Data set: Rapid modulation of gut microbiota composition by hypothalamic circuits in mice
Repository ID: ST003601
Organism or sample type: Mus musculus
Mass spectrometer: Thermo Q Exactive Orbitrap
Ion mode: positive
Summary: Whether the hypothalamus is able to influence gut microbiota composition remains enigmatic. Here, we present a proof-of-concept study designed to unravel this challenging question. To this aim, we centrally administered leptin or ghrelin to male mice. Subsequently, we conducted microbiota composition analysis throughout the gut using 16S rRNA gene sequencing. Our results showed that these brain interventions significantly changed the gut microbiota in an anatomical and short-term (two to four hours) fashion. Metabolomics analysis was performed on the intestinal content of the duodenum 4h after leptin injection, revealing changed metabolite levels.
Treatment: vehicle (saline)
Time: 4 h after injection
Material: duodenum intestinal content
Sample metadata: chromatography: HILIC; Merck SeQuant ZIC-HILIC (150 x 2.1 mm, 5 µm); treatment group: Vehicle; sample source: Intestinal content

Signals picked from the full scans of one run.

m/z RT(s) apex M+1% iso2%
183.084 985 4.5e4 - -
113.107 985 4.3e4 - -
135.092 985 4.0e4 - -
114.048 985 3.6e4 - -
175.144 988 1.1e6 - -
347.228 988 5.4e5 15 -
303.202 988 5.1e5 - -
175.109 988 3.0e5 - -
175.107 988 1.7e5 - -
352.296 988 1.5e5 - -
146.092 988 1.0e5 - -
114.075 988 8.0e4 - -
185.116 988 6.6e4 - -
396.310 988 3.6e4 - -
176.116 991 1.5e6 - -
197.101 991 1.1e6 - -
489.114 991 6.8e5 15 -
130.097 991 5.6e5 - -
146.165 991 4.9e5 9 -
67.042 991 4.4e5 - -
158.092 991 3.6e5 - -
288.178 991 3.1e5 - -
371.212 991 2.4e5 - -
184.144 991 1.8e5 - -
184.124 991 1.6e5 - -
275.043 991 1.1e5 - -
212.139 991 1.1e5 - -
115.073 991 8.7e4 - -
403.149 991 7.7e4 - -
213.075 991 6.0e4 - -
200.103 991 4.5e4 - -
636.555 991 4.3e4 - -
388.255 994 3.3e5 17 -
375.235 994 2.6e5 - -
278.153 994 2.5e5 30 -
191.116 994 2.0e5 - -
511.291 994 1.6e5 - -
381.224 994 1.1e5 - -
206.165 994 8.1e4 - -
174.124 994 8.1e4 - -
157.109 994 6.0e4 - -
174.128 994 3.8e4 - -
378.311 994 3.7e4 - -
406.295 994 3.7e4 - -
137.046 998 1.6e6 - -
170.092 998 1.0e6 - -
75.055 998 9.9e4 - -
110.060 998 8.4e4 - -
191.139 998 8.0e4 - -
260.096 998 7.9e4 - -
282.078 998 6.5e4 - -
114.053 998 6.0e4 - -
83.069 998 3.4e4 - -
257.124 1001 1.3e6 - -
246.181 1001 7.6e5 - -
260.172 1001 4.3e5 - -
338.182 1001 3.9e5 - -
181.134 1001 2.5e5 - -
241.129 1001 2.4e5 - -
345.213 1001 1.1e5 - -
199.132 1001 1.0e5 - -
242.150 1001 9.6e4 - -
114.078 1001 4.6e4 - -
388.305 1001 4.6e4 - -
76.039 1004 1.1e6 - -
317.218 1004 5.3e5 - -
360.224 1004 1.5e5 - -
292.202 1004 8.3e4 - -
655.360 1004 7.4e4 - -
424.740 1004 7.3e4 - -
148.994 1004 7.1e4 - -
199.975 1004 5.7e4 - -
285.666 1007 1.6e5 - -
338.207 1007 9.7e4 - -
374.240 1007 6.5e4 - -
214.647 1011 1.3e6 19 -
347.229 1011 3.8e5 - -
333.213 1011 3.5e5 - -
373.219 1011 1.6e5 - -
414.246 1011 1.4e5 - -
186.124 1011 1.3e5 - -
592.306 1011 1.2e5 - -
343.233 1011 9.5e4 - -
459.292 1011 8.3e4 - -
172.121 1011 5.9e4 - -
192.123 1011 4.7e4 - -
172.152 1011 3.8e4 - -
343.209 1014 4.2e5 17 -
242.642 1014 4.1e5 28 -
169.094 1014 2.4e5 - -
147.118 1014 2.2e5 - -
187.180 1014 2.1e5 - -
289.187 1014 1.7e5 - -
814.441 1014 1.4e5 - -
342.177 1014 1.0e5 - -
428.287 1014 9.5e4 - -
167.081 1014 9.1e4 - -
115.072 1014 7.2e4 - -
288.666 1014 6.6e4 - -
312.177 1014 6.4e4 - -
171.113 1014 5.8e4 - -
172.108 1014 5.6e4 - -
228.171 1014 5.4e4 - -
216.207 1017 4.8e5 - -
272.171 1017 4.5e5 - -
137.103 1017 3.3e5 - -
129.102 1017 3.2e5 - -
148.110 1017 2.9e5 - -
154.124 1017 1.7e5 - -
247.037 1017 1.3e5 - -
315.201 1017 1.2e5 - -
183.113 1017 6.4e4 - -
576.322 1017 4.9e4 - -
136.048 1020 9.6e5 - -
232.165 1020 9.6e5 - -
79.990 1020 9.1e5 - -
84.081 1020 5.6e5 6 -
67.042 1020 3.5e5 - -
258.110 1020 2.3e5 - -
386.240 1020 2.0e5 - -
417.245 1020 1.9e5 - -
560.340 1020 1.3e5 - -
204.123 1020 9.9e4 - -
346.208 1020 9.0e4 - -
462.267 1020 8.6e4 - -
209.103 1020 8.3e4 - -
347.203 1020 5.6e4 - -
172.133 1020 4.0e4 - -
400.321 1020 3.4e4 - -
369.249 1023 6.6e5 20 -
310.176 1023 1.1e5 - -
363.223 1023 8.0e4 - -
268.163 1023 7.7e4 - -
430.241 1023 6.4e4 - -
90.094 1023 5.7e4 - -
176.128 1023 3.5e4 - -
399.144 1023 3.4e4 - -
92.059 1023 3.4e4 - -
246.181 1027 1.7e6 10 -
76.039 1027 1.3e6 - -
74.060 1027 1.0e6 - -
144.982 1027 9.8e5 - -
506.301 1027 2.4e5 40 -
114.100 1027 1.7e5 - -
173.128 1027 1.5e5 - -
361.219 1027 1.0e5 - -
110.060 1027 1.0e5 - -
249.096 1027 9.0e4 - -
154.097 1027 5.0e4 - -
533.325 1027 4.7e4 - -
123.594 1030 3.3e5 - -
241.129 1030 1.8e5 - -
205.155 1030 1.5e5 - -
290.182 1030 1.3e5 - -
288.228 1030 4.8e4 - -
160.108 1030 4.1e4 - -
142.098 1030 3.6e4 - -
93.065 1030 3.4e4 - -
257.124 1033 1.1e6 10 -
107.967 1033 4.2e5 - -
329.193 1033 2.2e5 - -
279.106 1033 1.9e5 - -
260.197 1036 6.1e5 12 -
345.213 1036 2.9e5 - -
187.144 1036 2.8e5 - -
473.272 1036 1.4e5 - -
131.129 1036 1.1e5 - -
319.197 1036 1.0e5 - -
447.256 1036 7.3e4 - -
597.853 1036 6.7e4 104 -
181.097 1036 3.7e4 - -
189.102 1036 3.7e4 - -
114.047 1036 3.4e4 - -
85.076 1036 3.4e4 - -
114.063 1039 4.0e5 - -
244.165 1039 2.4e5 - -
491.247 1039 2.0e5 - -
475.287 1039 1.5e5 - -
128.071 1043 1.4e6 - -
111.055 1043 1.3e6 6 -
118.066 1043 8.1e5 - -
115.087 1043 7.9e5 - -
317.193 1043 6.5e5 - -
125.071 1043 5.6e5 - -
338.182 1043 5.4e5 12 -
201.123 1043 1.4e5 - -
149.074 1043 1.0e5 - -
123.100 1043 7.4e4 - -
143.118 1043 7.4e4 - -
426.321 1043 7.1e4 - -
333.213 1043 6.7e4 - -
142.086 1043 6.6e4 - -
192.077 1043 6.5e4 - -
213.123 1043 5.8e4 - -
138.055 1043 4.7e4 - -
166.081 1043 4.5e4 - -
212.103 1043 4.2e4 - -
122.069 1043 4.1e4 - -
156.102 1043 4.0e4 - -
360.224 1043 3.8e4 - -
